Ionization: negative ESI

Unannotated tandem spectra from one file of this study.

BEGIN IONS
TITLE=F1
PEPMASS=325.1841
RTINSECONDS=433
152.9959 10
325.1844 100
END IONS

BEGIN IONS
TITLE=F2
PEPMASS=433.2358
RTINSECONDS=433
433.2357 100
END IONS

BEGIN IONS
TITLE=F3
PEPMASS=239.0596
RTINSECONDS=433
91.0220 6
223.0284 100
END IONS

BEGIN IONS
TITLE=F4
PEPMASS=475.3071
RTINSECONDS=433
475.3069 100
END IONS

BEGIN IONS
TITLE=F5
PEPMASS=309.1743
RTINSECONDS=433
96.9602 8
309.1745 100
END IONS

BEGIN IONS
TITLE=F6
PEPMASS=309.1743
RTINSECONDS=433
96.9602 9
309.1746 100
END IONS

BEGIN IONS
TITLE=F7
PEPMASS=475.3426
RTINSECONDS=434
59.0135 35
339.2694 14
443.3167 100
475.3397 85
END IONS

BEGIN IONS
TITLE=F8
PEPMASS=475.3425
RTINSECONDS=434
475.3425 100
END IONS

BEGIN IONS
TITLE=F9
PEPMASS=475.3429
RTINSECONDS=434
59.0135 34
443.3173 100
475.3397 78
END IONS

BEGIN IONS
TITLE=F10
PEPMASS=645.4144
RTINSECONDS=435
645.4144 100
END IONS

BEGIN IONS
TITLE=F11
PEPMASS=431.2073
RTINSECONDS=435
431.2072 100
END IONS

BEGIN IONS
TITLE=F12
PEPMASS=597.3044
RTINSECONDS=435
597.3043 100
END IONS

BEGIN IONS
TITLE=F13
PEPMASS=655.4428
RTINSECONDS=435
655.4460 100
END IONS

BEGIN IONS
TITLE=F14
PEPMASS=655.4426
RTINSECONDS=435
586.2204 11
655.4438 100
END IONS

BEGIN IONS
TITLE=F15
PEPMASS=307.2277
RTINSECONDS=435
307.2278 100
END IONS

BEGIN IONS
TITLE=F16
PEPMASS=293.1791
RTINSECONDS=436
293.1791 100
END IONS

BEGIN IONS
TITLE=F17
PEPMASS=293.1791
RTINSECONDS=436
96.9602 22
293.1793 100
END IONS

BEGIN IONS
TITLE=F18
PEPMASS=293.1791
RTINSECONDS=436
96.9601 25
293.1794 100
END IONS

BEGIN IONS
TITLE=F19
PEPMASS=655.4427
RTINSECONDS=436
586.2194 7
655.4435 100
END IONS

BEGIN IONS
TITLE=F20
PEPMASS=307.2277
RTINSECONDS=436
307.1961 6
307.2281 100
END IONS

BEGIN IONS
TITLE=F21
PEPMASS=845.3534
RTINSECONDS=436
845.3536 100
END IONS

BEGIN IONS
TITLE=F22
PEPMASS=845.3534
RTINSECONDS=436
78.9589 97
214.0273 100
215.0352 85
365.1037 76
END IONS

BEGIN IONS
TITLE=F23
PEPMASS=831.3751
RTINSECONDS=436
831.3754 100
END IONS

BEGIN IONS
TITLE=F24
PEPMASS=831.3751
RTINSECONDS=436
175.0763 18
177.0918 18
203.0715 25
204.0792 21
325.1080 22
339.1233 32
349.1083 31
351.1239 47
657.2135 100
744.2946 26
END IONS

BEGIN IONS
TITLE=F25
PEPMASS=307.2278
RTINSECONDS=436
96.9601 15
307.2284 100
END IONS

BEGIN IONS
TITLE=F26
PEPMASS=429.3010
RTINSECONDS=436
425.3063 6
429.3011 100
END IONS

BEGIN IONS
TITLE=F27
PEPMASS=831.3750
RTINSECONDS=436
203.0716 19
204.0792 18
325.1082 21
339.1237 27
349.1083 24
350.1158 13
351.1240 39
408.1944 17
657.2134 51
744.2948 100
813.3655 41
END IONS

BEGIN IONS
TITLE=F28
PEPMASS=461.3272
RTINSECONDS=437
461.3273 100
END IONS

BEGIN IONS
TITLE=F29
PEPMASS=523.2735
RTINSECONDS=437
523.2736 100
END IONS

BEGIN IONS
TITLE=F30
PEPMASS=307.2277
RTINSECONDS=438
307.1947 11
307.2283 100
END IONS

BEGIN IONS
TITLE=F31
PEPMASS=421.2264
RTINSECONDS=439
421.2263 100
END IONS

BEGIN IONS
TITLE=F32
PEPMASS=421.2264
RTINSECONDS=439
80.9650 85
421.2267 100
END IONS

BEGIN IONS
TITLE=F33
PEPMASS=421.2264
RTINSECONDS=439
80.9650 81
421.2260 100
END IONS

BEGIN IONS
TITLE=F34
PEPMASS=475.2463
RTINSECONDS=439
475.2461 100
END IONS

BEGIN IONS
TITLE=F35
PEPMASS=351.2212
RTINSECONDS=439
351.2211 100
END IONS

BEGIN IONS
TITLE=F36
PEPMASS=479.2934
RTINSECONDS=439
479.2934 100
END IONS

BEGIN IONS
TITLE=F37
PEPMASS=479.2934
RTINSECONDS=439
443.3172 74
479.2947 100
END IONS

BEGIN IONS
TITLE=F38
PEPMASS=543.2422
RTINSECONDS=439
399.3269 24
400.3302 7
443.3169 100
444.3202 32
445.3230 5
511.3040 7
512.3073 2
543.2422 14
END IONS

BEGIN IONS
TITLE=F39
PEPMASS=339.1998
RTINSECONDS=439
337.2055 75
339.1999 100
END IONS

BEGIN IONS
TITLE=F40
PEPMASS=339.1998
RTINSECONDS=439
183.0121 4
339.2000 100
END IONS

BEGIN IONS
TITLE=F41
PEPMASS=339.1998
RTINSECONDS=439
183.0122 4
339.2002 100
END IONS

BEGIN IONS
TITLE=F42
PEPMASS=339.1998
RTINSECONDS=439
183.0120 4
271.2279 10
339.2000 100
END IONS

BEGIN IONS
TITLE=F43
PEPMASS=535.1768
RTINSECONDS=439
535.1766 100
END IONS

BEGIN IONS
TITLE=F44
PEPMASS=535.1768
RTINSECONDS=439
178.8844 14
180.9003 7
196.8950 100
535.1768 79
END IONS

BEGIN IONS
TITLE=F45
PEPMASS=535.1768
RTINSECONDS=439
178.8844 13
196.8948 100
535.1764 85
END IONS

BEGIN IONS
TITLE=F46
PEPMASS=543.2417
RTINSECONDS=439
99.9257 100
115.9205 30
116.9284 81
386.1554 5
416.1659 12
525.2314 12
543.2421 64
END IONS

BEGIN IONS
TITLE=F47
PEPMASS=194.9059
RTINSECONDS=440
176.8955 29
194.9061 100
END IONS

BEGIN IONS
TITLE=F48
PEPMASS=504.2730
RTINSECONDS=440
504.2730 100
END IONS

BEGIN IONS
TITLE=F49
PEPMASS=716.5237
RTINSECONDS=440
255.2331 34
279.2329 8
281.2487 100
716.5289 88
END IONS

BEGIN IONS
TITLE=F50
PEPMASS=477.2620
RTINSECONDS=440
477.2619 100
END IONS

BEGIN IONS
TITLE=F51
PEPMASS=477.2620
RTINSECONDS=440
195.0061 7
281.2485 73
477.2592 100
END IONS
